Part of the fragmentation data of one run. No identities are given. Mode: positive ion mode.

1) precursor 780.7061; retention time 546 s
Dominant (> 30 %): 88.1139 / 549.4875 / 577.5181 / 780.6982
Intermediate (10–30 %): 521.4556
Minor (≤ 10 %): 467.4029 / 481.3888 / 493.4249 / 495.4394 / 507.4067 / 523.4727 / 763.6393

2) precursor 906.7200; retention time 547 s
Dominant (> 30 %): 577.5172 / 589.4817 / 615.4966 / 855.7407 / 871.7363
Intermediate (10–30 %): 277.2165 / 573.4876 / 599.5029 / 853.7269 / 888.7643
Minor (≤ 10 %): 243.2098 / 259.2055 / 261.2215 / 265.2525 / 313.2732 / 317.2474 / 333.2418 / 339.2892 / 467.3729 / 475.3781 / 477.3931 / 491.3714 / 493.3886 / 505.3892 / 507.4045 / 515.4086 / 531.4042 / 533.4174 / 571.4710 / 575.4996 / 597.4877 / 731.6173 / 747.6110 / 771.6483 / 788.6735 / 837.7312

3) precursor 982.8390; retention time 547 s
Dominant (> 30 %): 601.5156 / 665.5110 / 929.7542 / 931.7690 / 947.7654
Intermediate (10–30 %): 88.1140 / 649.5214 / 651.5303 / 653.5469 / 667.5239 / 847.6678 / 964.7958
Minor (≤ 10 %): 277.2159 / 311.2405 / 313.2538 / 329.2462 / 339.2856 / 527.4019 / 565.4216 / 602.5114 / 603.5397 / 604.5355 / 605.5485 / 615.4905 / 615.5114 / 617.5133 / 627.5336 / 647.5060 / 655.5736 / 667.5497 / 683.5191 / 685.5422 / 819.6165 / 864.7180 / 947.8180 / 979.6851

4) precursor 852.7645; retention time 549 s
Dominant (> 30 %): 535.4686 / 537.4874 / 561.4845 / 563.5029 / 575.5040 / 817.7253
Intermediate (10–30 %): 521.4525 / 523.4766 / 547.4684 / 549.4910 / 551.5083 / 552.4686 / 565.5093 / 577.5139 / 589.5219 / 835.6317 / 835.6790 / 835.7496
Minor (≤ 10 %): 219.1339 / 491.4143 / 493.3999 / 549.4759 / 551.4274 / 551.4883 / 553.4579 / 565.4819 / 577.5419 / 578.4908 / 579.4921 / 580.5033 / 581.5015 / 592.5115 / 593.5059 / 598.5343 / 606.5237 / 607.5108

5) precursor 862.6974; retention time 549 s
Dominant (> 30 %): 549.4866 / 563.4659 / 565.4821 / 575.5026 / 589.4812 / 591.4965 / 617.5125 / 845.7200
Minor (≤ 10 %): 253.2166 / 279.2319 / 547.4713 / 551.4978 / 577.5159 / 603.5334 / 619.5269 / 827.7076

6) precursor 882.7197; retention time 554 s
Dominant (> 30 %): 551.5037 / 573.4875 / 575.5040 / 591.4969 / 600.5057
Intermediate (10–30 %): 599.5007 / 864.7527 / 865.6891
Minor (≤ 10 %): 102.1293 / 261.2218 / 263.2368 / 313.2736 / 547.4708 / 563.4680 / 571.4706 / 579.5358 / 601.5204 / 603.5385 / 604.5399 / 705.6026 / 847.7355

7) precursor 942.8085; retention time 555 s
Dominant (> 30 %): 907.7711 / 942.8043
Intermediate (10–30 %): 625.5161
Minor (≤ 10 %): 313.2562 / 339.2903 / 575.5027 / 577.5172 / 578.5230 / 597.4873 / 599.5020 / 601.5174 / 603.5331 / 604.5358 / 605.5432 / 627.5325 / 629.5485 / 644.5311 / 645.5374 / 651.5303 / 653.5490 / 889.7575 / 906.7589 / 924.7894 / 925.7814

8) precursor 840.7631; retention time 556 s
Dominant (> 30 %): 549.4875 / 551.5018 / 823.6642
Intermediate (10–30 %): 518.4304 / 519.4323 / 520.4421 / 521.4498 / 523.4712 / 524.4758 / 525.4754 / 543.4326 / 545.4501 / 566.4820 / 567.4897 / 577.5145 / 595.5185 / 805.7267 / 823.7294
Minor (≤ 10 %): 517.4249 / 541.4239 / 542.4261 / 544.4470 / 546.4669 / 547.4677 / 565.4879 / 569.4491 / 571.4707 / 594.5122 / 596.4724 / 597.4799 / 599.4863 / 601.5146 / 622.4908 / 623.4973 / 625.5080 / 805.6594

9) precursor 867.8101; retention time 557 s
Dominant (> 30 %): 549.4871 / 550.4908 / 552.5047 / 575.5020 / 576.5057 / 577.5179 / 578.5219 / 832.7455
Intermediate (10–30 %): 551.5026 / 850.7551
Minor (≤ 10 %): 239.2368 / 263.2382 / 313.2724 / 314.2757 / 547.4722 / 548.4711 / 567.4933 / 568.4988 / 579.5284 / 580.5302 / 593.5135 / 594.5133 / 603.5333 / 604.5388 / 814.7352 / 831.7457 / 849.7656

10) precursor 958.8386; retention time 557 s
Dominant (> 30 %): 958.8258
Intermediate (10–30 %): 603.5341 / 641.5139 / 907.7720 / 923.7634
Minor (≤ 10 %): 88.1138 / 265.2520 / 303.2336 / 313.2600 / 339.2900 / 541.4240 / 577.5156 / 578.5214 / 579.5174 / 597.4877 / 601.5179 / 604.5378 / 605.5411 / 613.4843 / 615.5031 / 623.5017 / 625.5146 / 627.5340 / 629.5529 / 631.4955 / 631.5658 / 639.4954 / 643.5300 / 651.5349 / 659.5217 / 667.5321 / 783.6495 / 823.6779 / 905.7561 / 940.7943 / 941.7725

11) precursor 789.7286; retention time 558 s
Dominant (> 30 %): 490.3985 / 491.4099 / 492.4126 / 494.4282 / 518.4289 / 572.4750 / 574.4907 / 600.5063 / 602.5219 / 772.6518
Intermediate (10–30 %): 489.3940 / 493.4252 / 517.4252 / 520.4449 / 544.4455 / 546.4603 / 571.4722 / 573.4875 / 599.5027 / 601.5191 / 754.6426
Minor (≤ 10 %): 135.1175 / 261.2220 / 262.2249 / 263.2372 / 264.2414 / 337.2747 / 515.4111 / 516.4138 / 519.4401 / 543.4395 / 545.4568 / 548.4761 / 575.5012 / 576.5051 / 787.1500

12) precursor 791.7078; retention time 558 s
Dominant (> 30 %): 491.4040 / 492.4104 / 493.4148 / 494.4186 / 495.4319 / 520.4347 / 574.4835 / 601.5112 / 602.5133 / 604.5259 / 774.6559
Intermediate (10–30 %): 490.3954 / 496.4337 / 518.4236 / 519.4332 / 546.4528 / 547.4604 / 548.4652 / 573.4791 / 575.4927 / 576.4952 / 600.5000 / 603.5273 / 756.6420
Minor (≤ 10 %): 264.2406 / 489.3897 / 516.4146 / 517.4229 / 521.4468 / 522.4553 / 544.4388 / 545.4493 / 572.4761 / 578.5087 / 773.6599 / 789.1633

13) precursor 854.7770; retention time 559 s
Dominant (> 30 %): 837.6590
Intermediate (10–30 %): 537.4865 / 563.5003 / 854.7856
Minor (≤ 10 %): 245.1499 / 273.1848 / 275.1984 / 313.2733 / 523.4672 / 547.4621 / 547.4849 / 549.4853 / 551.5025 / 555.4033 / 557.4292 / 559.4284 / 565.5150 / 573.4949 / 575.5081 / 577.5163 / 581.4247 / 581.5128 / 583.4287 / 591.5084 / 599.4810 / 601.5284 / 609.4598 / 625.5098 / 794.6028 / 819.6500 / 819.6671 / 819.7402 / 819.7740 / 836.7220 / 837.7581 / 837.7798

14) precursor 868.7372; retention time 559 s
Dominant (> 30 %): 577.5112 / 868.7374
Intermediate (10–30 %): 550.4916 / 551.4957 / 552.5065 / 553.5090 / 576.5087 / 578.5209 / 579.5258 / 833.7538
Minor (≤ 10 %): 88.1136 / 314.2741 / 495.4420 / 523.4736 / 548.4771 / 549.4835 / 568.4946 / 569.4982 / 571.4441 / 574.4845 / 575.5038 / 580.5368 / 581.5387 / 593.4854 / 593.5095 / 594.5107 / 595.5217 / 599.4930 / 603.5394 / 604.5462 / 611.4615 / 612.4663 / 850.7473 / 851.6412 / 851.6753 / 851.7543

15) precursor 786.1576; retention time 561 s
Dominant (> 30 %): 488.4712 / 513.3900 / 563.4902 / 563.5063 / 578.5131
Intermediate (10–30 %): 88.1120 / 250.2554 / 487.3762 / 552.5071
Minor (≤ 10 %): 89.1175 / 524.4692 / 525.4684 / 563.5342

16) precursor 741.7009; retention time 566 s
Dominant (> 30 %): 440.3824 / 441.3820 / 466.3948 / 467.3992 / 468.4052 / 495.4310 / 496.4332 / 522.4581 / 523.4628 / 524.4657 / 552.4972 / 580.5255
Intermediate (10–30 %): 442.3876 / 465.3946 / 469.4182 / 470.4197 / 494.4292 / 497.4455 / 498.4450 / 525.4797 / 526.4790 / 550.4911 / 551.4930 / 579.5272
Minor (≤ 10 %): 183.1757 / 439.3764 / 493.4243 / 521.4602 / 549.4866 / 554.5144 / 578.5198 / 724.6479

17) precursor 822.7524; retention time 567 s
Dominant (> 30 %): 102.1301 / 822.7466
Minor (≤ 10 %): 60.0842 / 74.0993 / 88.1177 / 100.1133 / 102.0922 / 313.2759 / 339.3010 / 511.4493 / 521.4570 / 524.5433 / 542.4221 / 547.4646 / 548.4045 / 549.4594 / 549.4859 / 549.5190 / 551.4910 / 553.5113 / 563.4843 / 563.5101 / 564.4764 / 565.4828 / 566.4858 / 575.4813 / 575.5067 / 577.4178 / 577.5040 / 577.5239 / 593.5486 / 787.7618 / 804.7455 / 805.6276 / 805.6833 / 805.7607

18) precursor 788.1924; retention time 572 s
Dominant (> 30 %): 489.3977 / 493.4181 / 501.4087 / 521.4451 / 601.5361 / 771.6484
Intermediate (10–30 %): 337.2678 / 515.3954 / 564.5038 / 571.4464 / 577.5134 / 603.5455
Minor (≤ 10 %): 519.4447

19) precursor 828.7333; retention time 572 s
Dominant (> 30 %): 529.4194 / 531.4405 / 533.4564 / 597.4871 / 599.5016 / 604.5392 / 605.5442 / 811.6794
Intermediate (10–30 %): 528.4136 / 543.4397 / 545.4575 / 546.5247 / 547.4737 / 548.5396 / 557.4562 / 571.4749 / 585.4894 / 793.6703 / 810.7728
Minor (≤ 10 %): 161.1337 / 261.2229 / 505.4265 / 522.5262 / 527.4047 / 555.4435 / 559.4706 / 561.4885 / 564.5325 / 566.5491 / 569.4550 / 573.4864 / 583.4709 / 603.5336 / 611.5033 / 613.5135 / 625.5074

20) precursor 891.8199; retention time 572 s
Dominant (> 30 %): 576.5073 / 578.5224 / 591.4972 / 592.5016 / 617.5123 / 618.5165 / 874.7538
Intermediate (10–30 %): 575.5019 / 577.5188 / 594.5174 / 603.5337 / 604.5385 / 856.7413
Minor (≤ 10 %): 279.2331 / 475.3778 / 476.3812 / 491.3748 / 492.3757 / 545.4553 / 546.4561 / 573.4879 / 574.4918 / 580.5350 / 589.4778 / 590.4867 / 593.5105 / 596.4759 / 599.5052 / 600.5029 / 602.5240 / 606.5479 / 619.5276 / 620.5355 / 646.4921 / 748.6119 / 873.7567

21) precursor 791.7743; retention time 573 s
Dominant (> 30 %): 491.4106 / 492.4145 / 493.4261 / 494.4287 / 517.4263 / 518.4293 / 519.4414 / 520.4442 / 546.4608 / 548.4762 / 573.4888 / 574.4913 / 576.5065 / 602.5236 / 774.6691
Intermediate (10–30 %): 495.4417 / 496.4450 / 545.4575 / 547.4733 / 575.5039 / 601.5194 / 604.5379
Minor (≤ 10 %): 121.1024 / 135.1175 / 245.2278 / 261.2226 / 263.2380 / 264.2411 / 313.2752 / 521.4569 / 522.4603 / 550.4910 / 578.5242 / 603.5352 / 756.6581 / 789.1592

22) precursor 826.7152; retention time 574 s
Dominant (> 30 %): 527.4094 / 603.5353
Minor (≤ 10 %): 161.1333 / 265.2551 / 519.4413 / 525.3945 / 529.4261 / 553.4285 / 599.5052 / 809.6586 / 809.7626

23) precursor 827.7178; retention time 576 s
Dominant (> 30 %): 528.4166 / 603.5331 / 604.5371
Intermediate (10–30 %): 527.4099 / 530.4301
Minor (≤ 10 %): 161.1336 / 162.1354 / 265.2494 / 339.2867 / 525.3920 / 526.3970 / 527.5059 / 529.4293 / 554.4348 / 575.4952 / 810.6761 / 810.7285

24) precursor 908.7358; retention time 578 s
Dominant (> 30 %): 891.7047 / 908.7317
Intermediate (10–30 %): 591.5326 / 611.4661
Minor (≤ 10 %): 273.1880 / 275.2024 / 277.2139 / 331.2266 / 337.2785 / 549.4924 / 575.5090 / 577.5193 / 589.5192 / 597.4883 / 599.5055 / 601.5096 / 601.5330 / 603.5326 / 605.5538 / 606.5031 / 609.4473 / 613.4832 / 617.5472 / 619.5662 / 621.5389 / 634.5336 / 635.5491 / 753.6082 / 873.6774 / 873.7182 / 873.7727 / 873.7986 / 891.7965

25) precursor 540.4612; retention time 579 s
Dominant (> 30 %): 540.4658
Intermediate (10–30 %): 403.3354
Minor (≤ 10 %): 69.0718 / 105.0758 / 137.1344 / 143.0891 / 147.1157 / 171.1144 / 185.1309 / 199.1410

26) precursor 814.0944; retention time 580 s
Dominant (> 30 %): 516.5113 / 796.7546
Intermediate (10–30 %): 88.1138 / 250.2505 / 553.4949 / 554.5142
Minor (≤ 10 %): 89.1174 / 89.1266 / 250.2713 / 252.2647 / 252.2849 / 514.4846 / 515.3987 / 516.4713 / 517.4437 / 518.5165 / 519.4415 / 524.4905 / 526.4798 / 552.5108 / 573.4822 / 575.5189 / 591.5373 / 599.5159

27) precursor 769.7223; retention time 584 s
Dominant (> 30 %): 468.4099 / 469.4128 / 470.4146 / 494.4280 / 495.4292 / 496.4354 / 497.4462 / 522.4595 / 523.4611 / 524.4650 / 550.4904 / 551.4919 / 552.4961 / 579.5246 / 580.5248
Intermediate (10–30 %): 467.4053 / 493.4249 / 498.4495 / 525.4797 / 526.4793 / 578.5240
Minor (≤ 10 %): 521.4542 / 549.4827 / 553.5049 / 554.5120 / 752.6767

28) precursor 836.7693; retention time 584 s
Dominant (> 30 %): 88.1135 / 577.5183 / 836.7622
Minor (≤ 10 %): 265.2519 / 493.4282 / 520.4403 / 521.4517 / 523.4701 / 535.4563 / 545.4720 / 548.4573 / 549.4928 / 551.5006 / 551.5262 / 563.4705 / 573.4970 / 575.6763 / 576.5007 / 579.5330 / 605.5458 / 819.7032

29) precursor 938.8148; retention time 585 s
Dominant (> 30 %): 938.8052
Intermediate (10–30 %): 88.1139 / 627.5337
Minor (≤ 10 %): 339.2920 / 575.4929 / 577.5176 / 601.5017 / 601.5252 / 603.5352 / 607.5563 / 607.5893 / 625.5253 / 629.5496 / 639.4993 / 641.5113 / 651.5591 / 665.5107 / 903.7419 / 921.7454

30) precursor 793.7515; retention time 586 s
Dominant (> 30 %): 493.4255 / 494.4295 / 495.4412 / 496.4436 / 519.4407 / 520.4439 / 522.4595 / 547.4722 / 548.4756 / 575.5034 / 576.5060
Intermediate (10–30 %): 521.4564 / 549.4882 / 550.4915 / 578.5224 / 604.5388
Minor (≤ 10 %): 95.0878 / 109.1029 / 123.1183 / 183.1754 / 211.2061 / 237.2231 / 239.2376 / 245.2271 / 257.2126 / 263.2380 / 264.2415 / 265.2539 / 313.2742 / 492.4114 / 524.4718 / 577.5186 / 603.5359 / 758.6731 / 776.6849 / 791.1666

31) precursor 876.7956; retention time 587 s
Dominant (> 30 %): 102.1293 / 876.7985
Minor (≤ 10 %): 74.0972 / 75.1027 / 88.1116 / 549.4943 / 563.5134 / 575.5201 / 577.5158 / 578.5386 / 579.5305 / 591.5261 / 601.5124 / 603.4108 / 603.5030 / 603.5512 / 605.5500 / 618.5137 / 620.5291 / 859.6961 / 859.7292 / 873.9489

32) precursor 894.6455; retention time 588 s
Dominant (> 30 %): 597.4863 / 599.5015 / 877.7260
Intermediate (10–30 %): 573.4877 / 595.4721
Minor (≤ 10 %): 135.1172 / 243.2112 / 245.2273 / 259.2061 / 261.2217 / 263.2369 / 317.2480 / 335.2585 / 337.2738 / 339.2909 / 523.4506 / 545.4538 / 547.4705 / 571.4678 / 601.5179 / 615.4987 / 623.5036 / 649.5189 / 859.7159 / 891.8866

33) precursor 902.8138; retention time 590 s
Dominant (> 30 %): 102.1292 / 902.8107
Minor (≤ 10 %): 74.0993 / 100.1166 / 102.0927 / 575.5018 / 577.5378 / 589.5115 / 601.5027 / 603.5269 / 604.5443 / 615.4915 / 851.6649 / 885.6990 / 885.7242 / 885.7656

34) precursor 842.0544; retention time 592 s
Dominant (> 30 %): 521.4536 / 544.5377 / 545.4540 / 575.4831 / 824.7746
Intermediate (10–30 %): 492.5263 / 495.4467 / 543.4503 / 544.5728 / 547.4833 / 599.4954 / 824.8018
Minor (≤ 10 %): 88.1183 / 250.2582

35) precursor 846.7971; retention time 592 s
Dominant (> 30 %): 547.4675 / 548.4745 / 549.4779 / 573.4819 / 574.4906 / 575.4939 / 600.5059 / 601.5100 / 829.7177
Intermediate (10–30 %): 546.4592 / 550.4901 / 551.4941 / 572.4752 / 599.5019 / 602.5208 / 603.5240 / 811.7074
Minor (≤ 10 %): 245.2262 / 261.2217 / 262.2250 / 263.2357 / 264.2398 / 265.2477 / 285.2430 / 337.2717 / 338.2767 / 521.4523 / 522.4599 / 523.4615 / 545.4569 / 571.4709 / 576.5059 / 577.5093 / 629.5411 / 828.7147 / 844.0286

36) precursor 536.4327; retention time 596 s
Dominant (> 30 %): 444.3678 / 536.4398
Intermediate (10–30 %): 145.0992 / 281.0517 / 375.2849
Minor (≤ 10 %): 95.0883 / 105.0751 / 119.0866 / 121.1027 / 133.0984 / 147.0676 / 157.0978 / 161.1350 / 169.1035 / 171.1212 / 173.1371 / 183.1111 / 185.1316 / 185.1407 / 195.1103 / 196.1179 / 197.1382 / 199.1527 / 209.1289 / 223.1528 / 275.1780 / 321.2589 / 415.0553 / 441.1298

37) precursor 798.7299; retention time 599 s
Dominant (> 30 %): 798.7329
Intermediate (10–30 %): 523.4637 / 524.4679 / 525.4705 / 551.4912 / 552.5047 / 580.5231
Minor (≤ 10 %): 241.2423 / 314.2750 / 495.4445 / 496.4416 / 496.4541 / 497.4424 / 497.4652 / 498.4503 / 499.4511 / 499.4791 / 521.4552 / 522.4490 / 522.4743 / 526.4646 / 526.4900 / 526.5196 / 527.4863 / 549.4884 / 550.4896 / 553.5031 / 554.5178 / 555.5087 / 577.5301 / 578.5257 / 579.5260 / 581.5312 / 781.7126 / 794.6915

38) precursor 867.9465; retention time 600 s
Dominant (> 30 %): 88.1144 / 89.1184 / 116.1435 / 117.1486 / 262.2527 / 263.2585 / 264.2712 / 551.4875 / 552.5122 / 561.4940 / 577.5168 / 579.5377 / 599.5125 / 610.6201 / 611.5999
Intermediate (10–30 %): 102.1309 / 265.2686 / 550.4920 / 578.5256 / 580.5140 / 585.5800 / 587.4969 / 599.4895
Minor (≤ 10 %): 563.5143 / 579.5071 / 585.4921 / 610.5587 / 613.6210

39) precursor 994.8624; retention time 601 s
Dominant (> 30 %): 116.1448 / 994.8693
Minor (≤ 10 %): 74.1015 / 88.1148 / 649.5089 / 671.4620 / 697.5118

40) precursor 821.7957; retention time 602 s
Dominant (> 30 %): 521.4556 / 522.4590 / 523.4708 / 524.4742 / 547.4712 / 548.4742 / 549.4866 / 550.4897 / 575.5026 / 576.5055 / 604.5378
Intermediate (10–30 %): 577.5179 / 578.5212 / 603.5334
Minor (≤ 10 %): 211.2056 / 237.2213 / 239.2371 / 263.2375 / 264.2395 / 265.2535 / 285.2419 / 313.2739 / 519.4402 / 520.4415 / 786.7074 / 804.7130 / 819.1113

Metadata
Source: Homo sapiens
Sample: material: white adipose tissue; method: positive ion mode; dose: 1 uM; time: 7 days
Study: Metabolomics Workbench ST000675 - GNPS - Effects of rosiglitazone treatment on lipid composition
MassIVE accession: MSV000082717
